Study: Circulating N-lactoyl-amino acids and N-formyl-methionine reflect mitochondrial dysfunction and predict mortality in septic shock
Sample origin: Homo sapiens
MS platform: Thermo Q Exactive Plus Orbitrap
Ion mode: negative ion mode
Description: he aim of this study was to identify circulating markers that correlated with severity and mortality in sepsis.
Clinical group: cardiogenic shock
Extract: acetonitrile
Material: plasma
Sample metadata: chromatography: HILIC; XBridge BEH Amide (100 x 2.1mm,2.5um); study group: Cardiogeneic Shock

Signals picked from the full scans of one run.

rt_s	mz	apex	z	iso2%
360	599.064	3.3e5	-	-
360	459.059	2.9e5	-	-
360	833.486	2.2e5	-	-
360	669.982	1.4e5	-	-
361	140.998	8.2e5	-	-
361	377.056	4.5e5	-	-
361	223.001	1.5e5	-	-
361	874.486	1.5e5	-	-
361	111.020	1.3e5	-	-
362	275.039	2.5e5	-	-
362	541.062	2.0e5	-	-
362	109.041	1.5e5	-	-
362	126.017	1.2e5	-	-
362	99.020	1.2e5	-	-
362	114.056	8.9e4	-	-
363	193.035	6.5e5	-	-
363	319.052	5.8e5	-	-
363	401.055	3.4e5	-	-
363	113.036	2.1e5	-	-
363	108.007	2.1e5	-	-
363	595.492	1.2e5	-	-
363	227.087	9.4e4	-	-
365	307.115	4.0e5	-	-
365	114.020	1.9e5	-	-
366	228.049	7.9e5	-	-
366	420.098	7.7e5	-	-
366	332.035	7.4e5	-	-
366	414.037	5.1e5	-	-
366	496.040	4.2e5	-	-
366	502.101	3.9e5	-	-
366	584.104	2.1e5	-	-
366	496.090	1.9e5	-	-
366	313.135	1.7e5	-	-
366	389.118	1.2e5	-	-
366	123.026	1.2e5	-	-
367	455.129	6.0e5	-	-
367	449.109	5.4e5	-	-
367	102.056	3.1e5	-	-
367	332.084	3.0e5	-	-
367	414.088	2.9e5	-	-
367	196.070	2.4e5	-	-
367	352.997	2.3e5	-	-
367	373.126	1.9e5	-	-
367	278.073	1.6e5	-	-
368	97.041	3.7e5	-	-
368	141.002	3.3e5	-	-
369	966.959	2.6e5	1	-
369	565.970	2.4e5	-	-
369	763.464	2.3e5	-	-
369	221.067	2.3e5	-	-
369	741.956	2.1e5	-	-
370	553.013	2.8e5	-	-
370	815.944	2.2e5	-	-
370	512.987	1.5e5	-	-
370	486.007	1.4e5	-	-
372	616.497	5.1e5	-	-
372	739.502	5.0e5	-	-
372	751.482	4.8e5	-	-
372	469.064	4.3e5	-	-
372	594.991	4.0e5	-	-
372	914.987	3.7e5	-	-
372	81.991	3.2e5	-	-
372	223.035	3.1e5	-	-
372	874.487	2.2e5	-	-
372	354.016	2.2e5	-	-
372	669.982	2.2e5	-	-
372	362.982	2.0e5	-	-
372	453.018	1.8e5	-	-
372	101.011	1.7e5	-	-
372	698.025	1.5e5	-	-
373	780.000	7.7e5	-	-
373	70.340	7.1e5	-	-
373	698.500	5.2e5	-	-
373	885.964	3.7e5	2	-
373	553.988	3.6e5	-	-
373	884.957	3.5e5	-	-
373	727.020	3.4e5	-	-
373	821.505	2.9e5	-	-
373	73.002	2.5e5	-	-
373	686.018	2.4e5	-	-
373	639.957	2.4e5	-	-
373	897.509	2.2e5	-	-
373	676.993	1.9e5	-	-
373	289.012	1.8e5	-	-
373	371.015	1.8e5	-	-
373	82.114	1.7e5	-	-
373	154.012	1.6e5	-	-
373	331.000	1.5e5	-	-
373	329.988	1.4e5	-	-
373	117.259	1.4e5	-	-
373	88.563	1.2e5	-	-
373	71.162	9.0e4	-	-
374	961.048	8.1e5	1	-
374	127.997	8.0e5	-	-
374	985.009	7.1e5	1	-
374	791.982	6.7e5	2	-
374	710.481	5.5e5	-	-
374	657.499	5.5e5	-	-
374	832.985	5.2e5	2	-
374	628.478	4.5e5	-	-
374	873.985	4.3e5	-	-
374	768.021	4.1e5	-	-
374	647.973	3.7e5	-	-
374	79.452	3.5e5	-	-
374	76.258	3.4e5	-	-
374	575.495	3.4e5	-	-
374	809.023	3.3e5	2	-
374	472.037	3.3e5	-	-
374	850.024	3.0e5	-	-
374	780.502	2.9e5	-	-
374	856.944	2.8e5	-	-
374	891.026	2.7e5	-	-
374	673.029	2.5e5	-	-
374	386.781	1.8e5	-	-
374	483.134	1.4e5	-	-
374	70.451	1.2e5	-	-
375	532.983	7.7e5	1	-
375	778.993	7.3e5	-	-
375	721.960	5.7e5	-	-
375	688.974	4.9e5	-	-
375	860.995	4.9e5	1	-
375	635.992	4.7e5	-	-
375	534.017	4.7e5	-	-
375	669.480	4.5e5	-	-
375	545.973	4.1e5	-	-
375	729.975	3.9e5	-	-
375	606.971	3.1e5	-	-
375	845.466	2.7e5	2	-
375	97.027	2.7e5	-	-
375	897.946	2.6e5	-	-
375	804.464	2.4e5	-	-
375	950.929	2.4e5	-	-
375	587.476	2.2e5	-	-
375	292.011	1.7e5	-	-
375	733.940	1.6e5	-	-
375	328.000	1.3e5	-	-
375	84.991	9.6e4	-	-
376	413.171	7.5e5	-	-
376	450.980	6.8e5	-	-
376	368.977	4.2e5	-	-
376	598.955	2.7e5	-	-
376	802.954	2.5e5	-	-
376	774.941	2.3e5	-	-
376	96.009	2.2e5	-	-
376	278.987	1.1e5	-	-
377	225.062	7.4e5	-	-
377	401.131	3.6e5	-	-
377	286.974	3.5e5	-	-
377	114.020	1.7e5	-	-
377	516.951	1.5e5	-	-
377	90.019	1.4e5	-	-
378	174.088	8.2e5	-	-
378	165.041	7.9e5	-	-
378	217.030	7.9e5	-	-
378	119.035	6.7e5	-	-
378	663.048	6.7e5	-	-
378	131.083	5.4e5	-	-
378	117.019	5.2e5	-	-
378	204.971	4.3e5	-	-
378	621.036	3.7e5	-	-
378	341.109	3.6e5	-	-
378	125.025	3.4e5	-	-
378	113.025	3.3e5	-	-
378	71.014	3.2e5	-	-
378	72.993	2.9e5	-	-
378	131.035	2.8e5	-	-
378	605.006	2.2e5	-	-
378	143.035	2.1e5	-	-
378	84.009	2.1e5	-	-
378	97.030	2.1e5	-	-
378	255.233	2.0e5	-	-
378	99.009	1.9e5	-	-
378	164.978	1.9e5	-	-
378	113.036	1.7e5	-	-
378	74.025	1.6e5	-	-
378	159.030	1.6e5	-	-
378	127.052	1.5e5	-	-
378	227.005	1.4e5	-	-
378	283.265	1.3e5	-	-
378	261.059	1.2e5	-	-
378	141.041	1.1e5	-	-
378	433.012	1.1e5	-	-
378	103.023	9.7e4	-	-
378	688.011	7.9e4	-	-
380	693.059	6.4e5	1	39
380	100.986	5.5e5	-	-
380	395.056	2.7e5	-	-
380	539.034	2.6e5	-	-
380	128.035	2.5e5	-	-
380	431.023	2.2e5	-	-
380	733.052	2.1e5	-	-
380	457.031	1.9e5	-	-
380	78.265	1.5e5	-	-
380	158.939	1.5e5	-	-
380	80.012	1.4e5	-	-
380	357.030	1.4e5	-	-
380	268.055	1.4e5	-	-
380	775.062	1.3e5	-	-
380	515.015	1.0e5	-	-
380	228.024	9.6e4	-	-
